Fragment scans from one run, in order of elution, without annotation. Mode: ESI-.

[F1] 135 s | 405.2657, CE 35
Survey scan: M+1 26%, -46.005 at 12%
180.0650 / 84; 200.0898 / 100; 204.0644 / 86; 214.9710 / 83; 219.0190 / 91

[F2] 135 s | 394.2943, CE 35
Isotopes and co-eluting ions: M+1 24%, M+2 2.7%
120.8425 / 100; 201.7878 / 83; 211.1057 / 90; 216.0830 / 93; 231.1840 / 99; 247.9066 / 83; 255.1823 / 86

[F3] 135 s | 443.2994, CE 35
102.9562 / 100; 110.9750 / 35; 112.9850 / 39; 149.0627 / 39; 158.2084 / 39; 279.2992 / 40; 325.7891 / 34; 384.7121 / 39; 395.8332 / 37

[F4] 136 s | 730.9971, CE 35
112.9859 / 8; 128.0553 / 8; 134.9876 / 100; 220.9877 / 11; 254.9186 / 12; 322.9060 / 14; 416.2621 / 9; 462.2878 / 36; 552.3386 / 21; 594.3835 / 16; 684.4313 / 20

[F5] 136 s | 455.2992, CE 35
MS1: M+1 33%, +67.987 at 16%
93.0836 / 7; 99.0082 / 66; 167.1945 / 7; 319.2294 / 26; 391.2323 / 100; 391.4567 / 7; 409.2429 / 73

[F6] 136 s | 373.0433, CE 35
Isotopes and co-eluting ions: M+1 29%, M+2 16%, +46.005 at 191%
91.0214 / 56; 124.8605 / 45; 142.0514 / 50; 174.9545 / 73; 207.1189 / 50; 282.9929 / 68; 327.2884 / 65; 357.0119 / 100; 368.3580 / 48

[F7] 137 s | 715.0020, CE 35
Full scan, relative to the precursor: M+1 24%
123.9141 / 42; 129.0719 / 36; 134.9875 / 100; 161.0436 / 47; 313.3487 / 44; 534.2830 / 40; 709.9280 / 42

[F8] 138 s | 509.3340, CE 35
164.8897 / 6; 165.0400 / 16; 168.0422 / 8; 173.8659 / 6; 196.9929 / 5; 223.0271 / 9; 259.2863 / 6; 283.2613 / 8; 284.2661 / 16; 299.0249 / 10; 301.0025 / 7; 304.9109 / 8; 350.0689 / 7; 386.7204 / 6; 424.2028 / 6; 449.2810 / 9; 449.3127 / 100

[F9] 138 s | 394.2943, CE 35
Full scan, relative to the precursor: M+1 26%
73.8846 / 78; 102.8723 / 89; 156.0643 / 100; 327.8263 / 98; 361.8737 / 94; 375.2054 / 87

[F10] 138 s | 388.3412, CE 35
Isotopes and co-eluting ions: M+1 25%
74.6619 / 8; 82.7494 / 9; 89.0238 / 26; 93.1286 / 9; 107.4812 / 9; 173.4075 / 100; 186.5359 / 9; 259.3470 / 9; 268.5885 / 10; 384.9301 / 11

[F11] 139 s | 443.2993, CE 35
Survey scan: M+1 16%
69.0342 / 68; 102.9562 / 97; 112.9848 / 62; 113.0238 / 100; 179.9547 / 37; 187.0850 / 38; 230.0106 / 47; 317.8357 / 41; 381.9865 / 41; 393.0114 / 38

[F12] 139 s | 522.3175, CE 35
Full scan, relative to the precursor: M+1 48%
82.0545 / 11; 113.8896 / 12; 148.9880 / 12; 152.9949 / 23; 153.0781 / 9; 175.1561 / 12; 178.9662 / 11; 283.2628 / 100; 378.7549 / 11; 388.3310 / 10; 522.3199 / 61

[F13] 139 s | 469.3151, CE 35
69.0341 / 72; 88.9551 / 25; 109.1065 / 28; 112.9849 / 100; 113.0240 / 79; 120.1477 / 33; 126.9400 / 26; 164.1431 / 28; 281.2467 / 42; 289.0798 / 26; 333.0724 / 94; 399.0978 / 32; 423.1207 / 37

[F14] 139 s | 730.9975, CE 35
134.9876 / 100; 153.0157 / 25; 158.9757 / 35; 170.0793 / 22; 187.9439 / 27; 254.9163 / 29; 462.2859 / 54; 552.3372 / 62; 553.3421 / 27; 572.0762 / 27; 594.3854 / 66; 684.4355 / 78

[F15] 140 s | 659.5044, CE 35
87.8634 / 5; 115.0516 / 8; 123.8626 / 6; 188.9354 / 6; 283.2420 / 7; 295.9697 / 6; 314.2975 / 7; 327.2316 / 32; 327.2888 / 7; 329.9893 / 7; 376.2392 / 11; 413.8206 / 7; 463.2850 / 10; 480.2951 / 34; 481.2976 / 100; 504.1318 / 6; 595.7104 / 7; 613.3937 / 74; 620.4763 / 6; 634.9832 / 7

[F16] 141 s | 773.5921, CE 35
100.9331 / 23; 108.1065 / 24; 113.0255 / 28; 115.0610 / 25; 123.9230 / 27; 149.0208 / 29; 158.9749 / 54; 187.2156 / 35; 277.1802 / 58; 283.2401 / 48; 327.2312 / 100; 380.0238 / 40; 595.3854 / 66; 735.8883 / 44

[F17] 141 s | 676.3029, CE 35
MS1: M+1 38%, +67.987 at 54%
86.9403 / 9; 112.9849 / 100; 143.0686 / 7; 154.1608 / 9; 180.9722 / 16; 261.0411 / 10; 261.8008 / 10; 340.6774 / 8; 384.0329 / 8; 606.3213 / 9; 630.3104 / 11

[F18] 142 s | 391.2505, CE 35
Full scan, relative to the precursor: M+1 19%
64.0618 / 9; 86.1224 / 10; 102.9560 / 14; 145.9498 / 10; 186.9284 / 59; 186.9374 / 18; 254.9156 / 46; 268.0900 / 10; 283.2626 / 100; 295.3692 / 10; 391.2510 / 70

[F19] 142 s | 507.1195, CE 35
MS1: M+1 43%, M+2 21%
95.8579 / 9; 101.9510 / 9; 149.0086 / 19; 160.0905 / 10; 165.0399 / 74; 166.0393 / 10; 167.0369 / 14; 170.9946 / 10; 223.0272 / 100; 224.0268 / 30; 225.0241 / 79; 239.0583 / 26; 241.0551 / 21; 282.9938 / 13; 284.2674 / 25; 304.9122 / 10; 346.3144 / 11; 376.7942 / 10; 376.8260 / 8; 423.1825 / 10; 449.3133 / 22; 498.7117 / 11; 502.2542 / 10

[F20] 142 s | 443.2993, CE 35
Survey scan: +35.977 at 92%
68.0729 / 71; 102.9563 / 77; 113.0239 / 100; 123.9120 / 85; 156.1677 / 84; 286.2970 / 70

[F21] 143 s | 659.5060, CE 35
87.1205 / 5; 109.0271 / 6; 123.0487 / 6; 209.9411 / 6; 218.0996 / 6; 223.0269 / 11; 327.2314 / 9; 375.2380 / 7; 376.2388 / 15; 436.2313 / 5; 463.2865 / 10; 480.2950 / 29; 481.2975 / 100; 549.8851 / 7; 600.0390 / 6; 613.3938 / 77

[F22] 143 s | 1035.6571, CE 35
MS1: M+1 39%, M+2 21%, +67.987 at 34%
117.8506 / 5; 121.0822 / 5; 255.2315 / 97; 263.9345 / 7; 319.9025 / 8; 458.0054 / 8; 480.3076 / 100; 483.3690 / 8; 540.3270 / 16; 554.1419 / 7; 565.9152 / 7; 682.3773 / 8

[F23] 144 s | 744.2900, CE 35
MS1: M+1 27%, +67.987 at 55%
85.9675 / 2; 103.9773 / 3; 112.9848 / 100; 142.1723 / 5; 174.0918 / 4; 180.9717 / 13; 188.1734 / 5; 248.9590 / 16; 256.8410 / 6; 323.1040 / 6; 400.4094 / 5; 424.4376 / 5; 505.0358 / 6; 574.0851 / 5

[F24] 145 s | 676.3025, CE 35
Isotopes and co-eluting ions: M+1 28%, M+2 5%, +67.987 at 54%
101.9437 / 2; 112.9850 / 100; 180.9722 / 17; 185.9660 / 2; 255.2321 / 3; 480.3084 / 3; 599.2960 / 2

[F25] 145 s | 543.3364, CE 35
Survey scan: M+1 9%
92.9405 / 9; 93.9429 / 9; 94.9717 / 8; 144.9801 / 8; 165.9521 / 8; 190.0873 / 8; 229.2063 / 9; 247.2808 / 9; 255.2316 / 27; 256.2350 / 69; 257.2378 / 27; 258.2404 / 23; 274.1191 / 8; 449.1731 / 9; 481.3104 / 29; 482.3140 / 23; 483.3164 / 100; 530.5809 / 10

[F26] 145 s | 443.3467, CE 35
69.9235 / 100; 102.9561 / 98; 106.1149 / 80; 109.0924 / 80; 128.0620 / 96; 175.1152 / 86; 335.3732 / 96; 396.6925 / 88

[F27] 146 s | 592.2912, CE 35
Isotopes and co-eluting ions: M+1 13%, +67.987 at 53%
77.0488 / 6; 84.9303 / 5; 91.9173 / 5; 96.9595 / 100; 96.9690 / 22; 123.8643 / 5; 123.8717 / 6; 151.1912 / 6; 158.8386 / 6; 176.9035 / 6; 236.1042 / 6; 258.9044 / 7; 307.2627 / 26; 329.0908 / 6; 532.3370 / 13; 546.2795 / 16

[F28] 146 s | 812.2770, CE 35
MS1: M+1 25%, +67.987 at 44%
100.9160 / 7; 104.8889 / 6; 112.9848 / 100; 116.9034 / 7; 153.9564 / 9; 155.9410 / 11; 180.9724 / 23; 248.9594 / 44; 316.9433 / 12; 355.8411 / 13; 361.0073 / 12; 549.7078 / 13

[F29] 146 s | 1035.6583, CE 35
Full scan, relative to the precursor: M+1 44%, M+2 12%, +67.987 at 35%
123.8581 / 6; 155.0149 / 6; 184.9653 / 6; 197.9268 / 7; 223.9585 / 6; 255.2315 / 96; 265.1892 / 7; 315.2196 / 6; 472.1648 / 7; 480.3074 / 100; 484.7874 / 7; 540.3279 / 23; 611.6994 / 7; 807.3008 / 8; 922.8300 / 7; 955.6625 / 8

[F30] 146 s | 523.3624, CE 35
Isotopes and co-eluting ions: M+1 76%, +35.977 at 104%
94.9200 / 26; 107.0880 / 30; 116.9548 / 25; 125.0965 / 51; 238.8989 / 24; 279.2317 / 100; 456.7331 / 30; 523.3633 / 66

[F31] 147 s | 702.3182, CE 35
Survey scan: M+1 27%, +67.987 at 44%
101.0864 / 6; 112.9857 / 76; 180.9731 / 8; 277.1813 / 16; 278.1843 / 10; 347.2242 / 8; 385.6785 / 5; 399.9973 / 6; 437.2536 / 7; 438.2570 / 11; 470.3340 / 6; 634.3585 / 6; 656.4274 / 100

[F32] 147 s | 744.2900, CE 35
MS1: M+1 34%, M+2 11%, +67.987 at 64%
106.1042 / 6; 107.0144 / 4; 112.9849 / 100; 142.1524 / 6; 143.9466 / 6; 180.8252 / 9; 180.9713 / 10; 248.9593 / 29; 263.2877 / 8; 319.8058 / 9; 473.0393 / 9; 517.6651 / 8

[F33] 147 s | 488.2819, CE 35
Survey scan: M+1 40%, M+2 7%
84.0085 / 5; 102.0280 / 5; 127.1460 / 4; 176.7824 / 5; 180.1848 / 4; 286.3073 / 6; 303.2314 / 100; 304.2675 / 5; 312.2952 / 5; 363.1715 / 4; 488.2873 / 6

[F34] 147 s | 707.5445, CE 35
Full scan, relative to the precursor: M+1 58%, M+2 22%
244.1972 / 5; 303.2333 / 100; 325.0771 / 6; 341.9828 / 5; 349.8301 / 5; 354.8100 / 6; 382.1487 / 5; 391.3926 / 5; 471.0118 / 5; 555.1010 / 6; 571.8591 / 6; 657.4998 / 5

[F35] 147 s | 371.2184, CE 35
114.0941 / 10; 149.0087 / 13; 164.1261 / 10; 173.1805 / 10; 223.0271 / 19; 238.1968 / 10; 264.0413 / 13; 303.2314 / 100; 354.0078 / 11; 371.2181 / 26

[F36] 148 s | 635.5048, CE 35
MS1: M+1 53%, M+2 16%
112.9849 / 20; 259.2415 / 5; 303.2109 / 3; 303.2313 / 100; 303.2519 / 2

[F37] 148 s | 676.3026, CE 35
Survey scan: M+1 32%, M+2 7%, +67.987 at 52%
101.8552 / 4; 112.9849 / 100; 123.8589 / 4; 137.8234 / 4; 167.8773 / 5; 180.9723 / 15; 203.9208 / 4; 277.8748 / 5; 321.8595 / 4; 480.3077 / 4; 549.3813 / 5; 580.0989 / 5

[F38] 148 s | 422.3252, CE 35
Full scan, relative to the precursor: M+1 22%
64.0030 / 18; 80.1142 / 22; 89.0240 / 26; 172.9031 / 19; 228.8806 / 21; 244.0091 / 100; 347.1637 / 21; 376.1049 / 33

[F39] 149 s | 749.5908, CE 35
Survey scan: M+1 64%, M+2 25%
115.8830 / 2; 144.0818 / 3; 233.1883 / 3; 234.2810 / 3; 259.2410 / 5; 290.1381 / 3; 303.2310 / 100; 350.3356 / 3; 421.2069 / 3; 477.8513 / 3; 480.8693 / 4; 696.5906 / 3

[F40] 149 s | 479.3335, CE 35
78.9585 / 13; 79.9323 / 4; 87.0082 / 28; 93.8713 / 3; 123.0808 / 6; 155.8058 / 3; 183.1688 / 3; 196.0374 / 5; 273.8735 / 3; 281.2472 / 23; 282.2507 / 76; 283.2630 / 10; 382.9777 / 4; 435.3462 / 9; 450.1725 / 3; 479.3297 / 100

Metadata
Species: Homo sapiens
Instrument: Obitrap ID-X Tribrid
Sample: decomposition stage: Fresh; method: HILIC, negative ESI, metabolomics; clinical group: deceased body donor; material: tibial bone; time: 2-10 days (fresh, pre-placement)
Dataset: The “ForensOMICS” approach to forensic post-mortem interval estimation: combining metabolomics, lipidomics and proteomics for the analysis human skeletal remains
